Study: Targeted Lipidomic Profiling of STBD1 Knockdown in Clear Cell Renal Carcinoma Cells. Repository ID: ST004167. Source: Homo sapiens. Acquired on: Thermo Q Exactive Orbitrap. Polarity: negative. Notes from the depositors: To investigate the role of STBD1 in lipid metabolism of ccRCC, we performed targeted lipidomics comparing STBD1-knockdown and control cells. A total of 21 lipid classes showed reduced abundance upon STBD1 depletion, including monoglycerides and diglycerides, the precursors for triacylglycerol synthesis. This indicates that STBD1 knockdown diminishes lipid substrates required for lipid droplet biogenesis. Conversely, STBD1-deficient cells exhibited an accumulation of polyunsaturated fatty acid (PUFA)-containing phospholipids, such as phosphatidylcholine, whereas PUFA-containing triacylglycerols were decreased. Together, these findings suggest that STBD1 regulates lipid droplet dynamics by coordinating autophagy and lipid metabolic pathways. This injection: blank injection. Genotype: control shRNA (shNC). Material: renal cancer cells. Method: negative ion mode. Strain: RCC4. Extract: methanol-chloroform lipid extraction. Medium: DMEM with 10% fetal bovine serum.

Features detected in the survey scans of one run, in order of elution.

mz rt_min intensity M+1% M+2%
247.1186 0.03 2.8e4 - -
207.8317 0.03 2.4e4 - -
307.8466 0.03 2.3e4 - -
297.8369 0.04 2.5e4 - -
289.7956 0.04 6.0e4 - -
308.8567 0.04 5.4e4 - -
522.7746 0.04 3.3e4 - -
448.7663 0.04 1.8e4 - -
345.8174 0.07 7.1e4 - -
342.8439 0.07 6.8e4 - -
368.8436 0.07 2.7e4 - -
215.0921 0.07 2.3e4 - -
359.8692 0.07 2.2e4 - -
560.8748 0.07 1.9e4 - -
437.8139 0.07 1.4e4 - -
216.8766 0.09 9.2e4 - -
269.8322 0.09 2.8e4 - -
249.9848 0.09 2.6e4 - -
403.8495 0.09 2.3e4 - -
327.8545 0.09 2.1e4 - -
232.9313 0.09 1.7e4 - -
314.8175 0.12 5.7e4 - -
228.9442 0.12 3.4e4 - -
243.8993 0.12 3.0e4 - -
311.2018 0.12 2.4e4 - -
226.9087 0.12 2.3e4 - -
372.8396 0.12 2.1e4 - -
292.8964 0.12 2.1e4 - -
357.8450 0.12 2.0e4 - -
608.8087 0.12 1.9e4 - -
233.8080 0.15 3.1e4 - -
212.8837 0.15 2.2e4 - -
205.9185 0.15 2.0e4 - -
243.1238 0.15 1.6e4 - -
411.8809 0.18 2.9e4 - -
557.8115 0.18 2.2e4 - -
243.8370 0.18 2.0e4 - -
387.2394 0.18 1.5e4 - -
536.8047 0.18 1.4e4 - -
622.7623 0.18 1.3e4 - -
343.8935 0.18 1.3e4 - -
210.9493 0.18 1.0e4 - -
231.8102 0.20 2.5e4 - -
520.7773 0.20 1.8e4 - -
524.8488 0.20 1.6e4 - -
542.8219 0.20 1.6e4 - -
245.8947 0.20 1.3e4 - -
242.9432 0.20 1.2e4 - -
204.7912 0.23 2.1e4 - -
456.8615 0.23 2.0e4 - -
488.8278 0.23 2.0e4 - -
208.7860 0.23 1.9e4 - -
505.8017 0.23 1.5e4 - -
384.8623 0.23 1.3e4 - -
393.8942 0.23 1.2e4 - -
221.1544 0.23 1.0e4 - -
434.8928 0.23 9.8e3 - -
462.8788 0.26 1.7e4 - -
214.7829 0.26 1.4e4 - -
445.8323 0.26 1.3e4 - -
424.8185 0.26 1.3e4 - -
209.8334 0.29 1.0e5 - -
219.8451 0.29 9.4e4 - -
221.8422 0.29 7.7e4 - -
242.8873 0.29 5.1e4 - -
261.8158 0.29 3.8e4 - -
265.8509 0.29 3.4e4 - -
259.8180 0.29 2.8e4 - -
267.8480 0.29 2.5e4 - -
273.8701 0.29 2.5e4 - -
255.8222 0.29 2.4e4 - -
253.7841 0.29 2.3e4 - -
512.1668 0.29 2.0e4 - -
255.1601 0.29 1.9e4 - -
203.8439 0.29 1.9e4 - -
249.7890 0.29 1.9e4 - -
233.9143 0.29 1.9e4 - -
221.8885 0.31 4.2e4 - -
251.7867 0.31 4.1e4 - -
219.8914 0.31 4.1e4 - -
248.9861 0.31 2.1e4 - -
353.9269 0.34 1.0e5 - -
243.9529 0.34 9.5e4 - -
339.8747 0.34 7.4e4 - -
235.8270 0.34 4.7e4 - -
355.9238 0.34 4.3e4 - -
251.8220 0.34 3.1e4 - -
206.8239 0.34 2.9e4 - -
229.9008 0.34 2.1e4 - -
258.8719 0.34 2.1e4 - -
201.8016 0.34 1.8e4 - -
331.8429 0.36 1.1e5 - -
343.8979 0.36 1.0e5 - -
345.8949 0.36 6.2e4 - -
363.9556 0.36 5.3e4 - -
328.8310 0.36 2.5e4 - -
333.8403 0.36 2.5e4 - -
283.2644 0.36 1.9e4 - -
342.8311 0.39 6.7e4 38 -
229.8538 0.39 3.1e4 - -
463.8806 0.39 3.0e4 45 -
213.9184 0.39 2.8e4 - -
294.1793 0.39 2.1e4 - -
307.7225 0.39 2.0e4 - -
499.3640 0.39 1.3e4 - -
447.8173 0.42 9.7e4 32 -
285.8561 0.42 6.3e4 - -
274.8957 0.42 6.0e4 - -
399.8862 0.42 4.2e4 - -
301.9558 0.42 4.1e4 - -
316.7788 0.42 3.2e4 - -
367.7614 0.42 3.2e4 - -
244.9041 0.42 2.6e4 - -
357.8337 0.42 2.6e4 - -
295.7364 0.42 2.5e4 - -
470.9000 0.42 2.2e4 - -
291.7629 0.42 1.8e4 - -
216.8458 0.44 9.2e4 - -
277.8746 0.44 8.7e4 31 -
229.8612 0.44 8.5e4 26 -
218.8246 0.44 6.2e4 - -
248.9604 0.44 4.6e4 - -
365.7642 0.44 4.6e4 - -
477.9325 0.44 4.5e4 44 -
200.8462 0.44 3.9e4 - -
487.7729 0.44 3.0e4 - -
375.8284 0.44 2.6e4 - -
451.8574 0.44 2.5e4 - -
237.8241 0.44 2.5e4 - -
421.7395 0.44 2.3e4 - -
354.9283 0.44 2.1e4 - -
255.1964 0.44 2.0e4 - -
344.8990 0.44 1.8e4 - -
565.8344 0.47 7.8e4 34 -
455.8493 0.47 5.5e4 28 -
591.9098 0.47 4.9e4 55 -
327.8884 0.47 4.8e4 - -
298.7821 0.47 3.9e4 - -
220.8327 0.47 3.6e4 - -
244.9138 0.47 2.9e4 - -
261.8511 0.47 2.6e4 - -
329.7182 0.47 2.4e4 - -
275.8959 0.47 2.4e4 - -
306.9066 0.47 2.4e4 - -
349.9035 0.47 2.2e4 - -
254.7799 0.47 2.1e4 - -
334.7451 0.47 2.0e4 - -
327.2179 0.47 1.8e4 - -
328.8868 0.47 1.8e4 - -
299.7886 0.47 1.7e4 - -
243.9135 0.50 9.6e4 - -
570.8275 0.50 6.3e4 36 -
244.8485 0.50 6.3e4 - -
469.9011 0.50 6.0e4 - -
213.8189 0.50 4.5e4 - -
426.8132 0.50 4.5e4 - -
213.8512 0.50 4.2e4 - -
267.7866 0.50 3.8e4 - -
442.8294 0.50 3.7e4 - -
281.7870 0.50 3.5e4 - -
356.8318 0.50 3.1e4 - -
361.8049 0.50 3.1e4 - -
217.8443 0.50 2.9e4 - -
201.1492 0.50 2.5e4 - -
408.9279 0.50 2.4e4 - -
330.8470 0.50 2.4e4 - -
220.8220 0.50 2.3e4 - -
343.8515 0.50 2.3e4 - -
225.1130 0.50 1.9e4 - -
440.8652 0.50 1.7e4 - -
284.7816 0.52 7.3e4 - -
338.9457 0.52 7.3e4 - -
243.9060 0.52 6.1e4 - -
468.9051 0.52 5.7e4 - -
365.7995 0.52 5.1e4 - -
691.8344 0.52 4.8e4 - -
489.7704 0.52 4.4e4 - -
393.7948 0.52 4.2e4 - -
577.8579 0.52 3.8e4 - -
454.8527 0.52 3.6e4 - -
279.8721 0.52 3.1e4 - -
323.7291 0.52 3.0e4 - -
515.8064 0.52 3.0e4 - -
310.8419 0.52 2.9e4 - -
383.8915 0.52 2.7e4 - -
315.7715 0.52 2.5e4 - -
578.8572 0.52 2.5e4 - -
299.7898 0.52 2.4e4 - -
480.8576 0.52 2.4e4 - -
208.0310 0.52 2.0e4 - -
371.8340 0.52 2.0e4 - -
471.8113 0.52 2.0e4 - -
445.9360 0.52 1.9e4 - -
284.7894 0.55 4.6e4 - -
226.9627 0.55 2.8e4 - -
543.7477 0.55 2.2e4 - -
488.8708 0.55 2.2e4 - -
226.8591 0.55 2.1e4 - -
257.8566 0.55 2.0e4 - -
332.8436 0.55 1.8e4 - -
